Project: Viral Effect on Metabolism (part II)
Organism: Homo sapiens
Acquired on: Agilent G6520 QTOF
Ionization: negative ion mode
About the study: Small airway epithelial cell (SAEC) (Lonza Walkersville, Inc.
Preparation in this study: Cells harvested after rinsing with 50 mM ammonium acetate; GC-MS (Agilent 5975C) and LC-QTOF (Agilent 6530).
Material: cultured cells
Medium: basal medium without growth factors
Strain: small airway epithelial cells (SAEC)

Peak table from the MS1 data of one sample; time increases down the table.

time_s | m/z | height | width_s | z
107 | 462.279 | 3.0e3 | 12 | -
107 | 592.332 | 2.6e3 | 16 | 1
107 | 590.347 | 2.5e3 | 6 | -
107 | 773.468 | 2.3e3 | 7 | -
107 | 783.446 | 2.2e3 | 7 | -
107 | 757.438 | 2.1e3 | 11 | -
107 | 420.239 | 2.1e3 | 7 | -
107 | 647.368 | 2.0e3 | 13 | -
107 | 623.368 | 2.0e3 | 10 | -
107 | 516.285 | 1.8e3 | 10 | -
107 | 471.274 | 1.7e3 | 17 | -
107 | 428.264 | 1.6e3 | 9 | -
107 | 444.260 | 1.6e3 | 6 | -
107 | 629.364 | 1.6e3 | 10 | -
107 | 650.401 | 1.6e3 | 5 | -
107 | 409.204 | 1.5e3 | 5 | -
107 | 289.118 | 1.5e3 | 16 | -
107 | 667.407 | 1.4e3 | 5 | -
107 | 504.280 | 1.4e3 | 9 | -
107 | 664.369 | 1.3e3 | 7 | -
107 | 498.271 | 1.3e3 | 10 | -
107 | 469.261 | 1.3e3 | 7 | -
107 | 785.426 | 1.2e3 | 9 | -
107 | 655.392 | 1.2e3 | 6 | -
107 | 555.317 | 1.1e3 | 17 | -
107 | 777.434 | 1.1e3 | 8 | -
108 | 291.102 | 3.5e3 | 12 | -
108 | 418.253 | 3.3e3 | 18 | -
108 | 334.145 | 3.1e3 | 10 | -
108 | 737.526 | 3.1e3 | 6 | -
108 | 391.239 | 3.1e3 | 8 | -
108 | 318.149 | 2.7e3 | 11 | -
108 | 470.255 | 2.6e3 | 17 | -
108 | 529.289 | 2.5e3 | 14 | -
108 | 625.388 | 2.4e3 | 13 | -
108 | 738.502 | 2.3e3 | 6 | -
108 | 404.233 | 2.2e3 | 13 | -
108 | 616.469 | 2.1e3 | 8 | 1
108 | 361.192 | 2.1e3 | 11 | -
108 | 752.537 | 2.0e3 | 14 | -
